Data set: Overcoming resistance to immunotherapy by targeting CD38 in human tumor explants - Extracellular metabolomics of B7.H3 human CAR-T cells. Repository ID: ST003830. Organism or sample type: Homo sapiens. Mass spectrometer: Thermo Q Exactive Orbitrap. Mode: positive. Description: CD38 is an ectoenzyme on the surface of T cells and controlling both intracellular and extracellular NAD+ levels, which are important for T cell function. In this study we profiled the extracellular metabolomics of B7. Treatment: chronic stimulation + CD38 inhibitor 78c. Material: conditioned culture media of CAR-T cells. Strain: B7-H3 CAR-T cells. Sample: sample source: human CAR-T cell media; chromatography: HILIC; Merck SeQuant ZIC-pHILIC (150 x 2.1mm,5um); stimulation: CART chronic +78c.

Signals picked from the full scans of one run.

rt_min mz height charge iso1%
3.95 154.098 9.1e5 - -
3.95 167.093 8.5e5 - -
3.95 310.113 8.2e5 - -
3.95 125.082 6.8e5 - -
3.95 181.109 6.5e5 - -
3.95 139.098 6.2e5 - -
3.95 117.066 6.1e5 - -
3.95 138.103 5.9e5 - -
3.95 130.098 5.4e5 - -
3.95 141.077 5.3e5 - -
3.95 126.103 4.8e5 - -
3.95 191.093 4.3e5 - -
3.95 142.098 4.2e5 - -
3.95 222.080 3.9e5 - -
3.95 87.055 3.6e5 - -
3.97 343.114 3.5e6 1 18
3.97 296.124 9.0e5 - -
3.97 180.078 8.1e5 - -
3.97 186.113 5.7e5 - -
3.97 218.103 4.4e5 - -
3.97 272.077 4.1e5 - -
3.97 103.050 4.1e5 - -
3.97 400.244 3.8e5 - -
3.99 74.060 2.5e6 - -
3.99 128.071 1.3e6 - -
3.99 217.082 8.7e5 - -
3.99 381.155 8.6e5 - -
3.99 357.088 8.6e5 - -
3.99 234.077 7.3e5 - -
3.99 197.065 6.3e5 - -
3.99 232.118 5.9e5 - -
4.01 137.082 1.4e6 - -
4.01 151.098 9.2e5 - -
4.01 163.098 8.3e5 - -
4.01 175.083 8.1e5 - -
4.01 149.082 7.3e5 - -
4.01 365.096 6.9e5 - -
4.01 194.085 5.2e5 - -
4.01 123.067 5.1e5 - -
4.01 164.093 4.5e5 - -
4.01 165.077 4.2e5 - -
4.01 206.103 4.1e5 - -
4.01 179.082 4.1e5 - -
4.01 217.119 3.8e5 - -
4.01 251.114 3.7e5 - -
4.01 153.077 3.7e5 - -
4.03 197.129 1.6e6 - -
4.05 158.081 1.1e6 - -
4.05 172.080 7.7e5 - -
4.05 242.284 4.8e5 - -
4.05 287.124 4.5e5 - -
4.07 228.196 1.4e6 - -
4.07 335.123 8.6e5 - -
4.07 114.055 7.9e5 - -
4.07 338.342 6.0e5 - -
4.07 172.121 5.0e5 - -
4.07 185.038 4.1e5 - -
4.07 180.101 3.6e5 - -
4.09 114.091 2.2e6 - -
4.09 229.082 1.1e6 - -
4.09 110.071 1.0e6 - -
4.09 335.127 9.5e5 - -
4.11 162.076 2.9e6 - -
4.11 190.108 2.4e6 - -
4.11 182.091 2.0e6 - -
4.11 213.099 1.1e6 - -
4.11 179.093 1.1e6 - -
4.11 226.119 9.9e5 - -
4.11 194.081 9.8e5 - -
4.11 173.058 9.7e5 - -
4.11 214.091 9.7e5 - -
4.11 280.062 8.3e5 - -
4.11 198.057 7.5e5 - -
4.11 291.116 6.8e5 - -
4.11 151.087 6.4e5 - -
4.11 181.084 6.3e5 - -
4.11 168.069 5.5e5 - -
4.11 203.082 5.4e5 - -
4.11 159.092 5.3e5 - -
4.13 228.087 1.1e6 - -
4.13 230.066 9.9e5 - -
4.13 402.127 9.2e5 - -
4.13 206.083 8.4e5 - -
4.13 301.041 7.6e5 - -
4.13 319.114 4.0e5 - -
4.15 114.091 3.9e6 - -
4.15 140.107 1.2e6 - -
4.15 254.064 1.1e6 - -
4.15 100.076 1.0e6 - -
4.15 86.097 6.9e5 - -
4.15 84.044 5.0e5 - -
4.15 117.102 3.6e5 - -
4.17 245.113 1.3e6 - -
4.17 140.071 6.4e5 - -
4.17 444.143 4.2e5 - -
4.17 153.058 4.0e5 - -
4.17 257.091 3.7e5 - -
4.18 258.108 2.8e6 1 10
4.18 227.103 1.3e6 - -
4.18 224.013 9.2e5 - -
4.20 481.212 2.2e6 1 27
4.20 284.060 1.8e6 - -
4.20 160.097 4.9e5 - -
4.20 75.055 4.4e5 - -
4.20 465.133 3.6e5 - -
4.22 490.176 8.4e5 - -
4.22 203.053 7.6e5 - -
4.22 410.138 6.8e5 - -
4.22 445.126 6.6e5 - -
4.22 271.113 5.1e5 - -
4.22 180.022 4.0e5 - -
4.22 279.159 4.0e5 - -
4.22 213.123 3.6e5 - -
4.24 120.066 2.4e6 - -
4.24 180.080 1.1e6 - -
4.24 217.104 7.0e5 - -
4.24 147.088 5.8e5 - -
4.24 367.139 4.5e5 - -
4.24 484.211 4.4e5 - -
4.24 260.077 4.1e5 - -
4.26 302.071 2.1e6 - -
4.26 386.146 1.3e6 - -
4.26 301.074 5.6e5 - -
4.26 141.102 5.1e5 - -
4.26 163.098 5.0e5 - -
4.26 288.123 3.8e5 - -
4.28 134.118 1.3e6 - -
4.28 472.110 4.8e5 - -
4.30 368.136 1.7e6 1 13
4.30 180.093 9.8e5 - -
4.30 440.149 8.3e5 - -
4.30 490.121 6.1e5 - -
4.30 146.045 5.5e5 - -
4.30 307.026 4.8e5 - -
4.32 532.197 1.5e6 - -
4.32 102.055 7.8e5 - -
4.32 258.074 4.4e5 - -
4.32 164.056 4.0e5 - -
4.34 139.039 8.1e5 - -
4.34 408.167 7.0e5 - -
4.34 107.060 6.9e5 - -
4.34 283.064 5.0e5 - -
4.34 144.079 4.1e5 - -
4.34 244.118 4.0e5 - -
4.34 143.088 3.7e5 - -
4.36 134.027 1.6e6 - -
4.36 407.183 5.7e5 - -
4.36 347.083 5.2e5 - -
4.36 377.105 4.3e5 - -
4.36 729.209 3.7e5 - -
4.38 222.087 1.1e6 - -
4.38 324.092 1.0e6 - -
4.38 263.121 8.7e5 - -
4.38 303.071 5.4e5 - -
4.38 206.048 4.8e5 - -
4.38 533.200 4.3e5 - -
4.38 353.296 3.6e5 - -
4.40 250.092 2.2e6 1 10
4.40 157.050 2.1e6 - -
4.40 136.062 1.1e6 - -
4.40 230.114 1.0e6 - -
4.40 353.146 8.8e5 - -
4.40 254.114 6.3e5 - -
4.40 181.069 5.9e5 - -
4.40 340.114 4.3e5 - -
4.40 271.093 4.1e5 - -
4.41 242.100 3.7e6 1 9
4.41 126.055 3.0e6 - -
4.41 202.108 2.3e6 1 12
4.41 305.124 1.6e6 - -
4.41 152.057 1.4e6 - -
4.41 184.097 8.9e5 - -
4.41 187.072 8.8e5 - -
4.41 297.108 8.4e5 - -
4.41 312.105 6.1e5 - -
4.41 441.152 3.9e5 - -
4.41 267.109 3.9e5 - -
4.43 298.103 5.0e5 - -
4.45 114.037 1.8e6 - -
4.45 597.205 1.7e6 1 32
4.45 377.094 9.5e5 - -
4.45 246.114 7.7e5 - -
4.45 353.087 7.1e5 - -
4.45 157.061 3.7e5 - -
4.47 353.099 1.3e6 - -
4.47 275.139 8.8e5 - -
4.47 166.050 7.8e5 - -
4.47 198.096 7.0e5 - -
4.47 309.108 4.0e5 - -
4.49 204.087 2.6e6 - -
4.49 146.118 1.4e6 - -
4.49 198.078 1.2e6 - -
4.49 550.198 1.1e6 1 37
4.49 261.108 9.9e5 - -
4.49 148.087 4.6e5 - -
4.49 176.038 4.1e5 - -
4.51 422.186 3.6e6 1 25
4.51 403.183 2.0e6 - -
4.51 214.071 1.9e6 1 16
4.51 210.134 1.8e6 - -
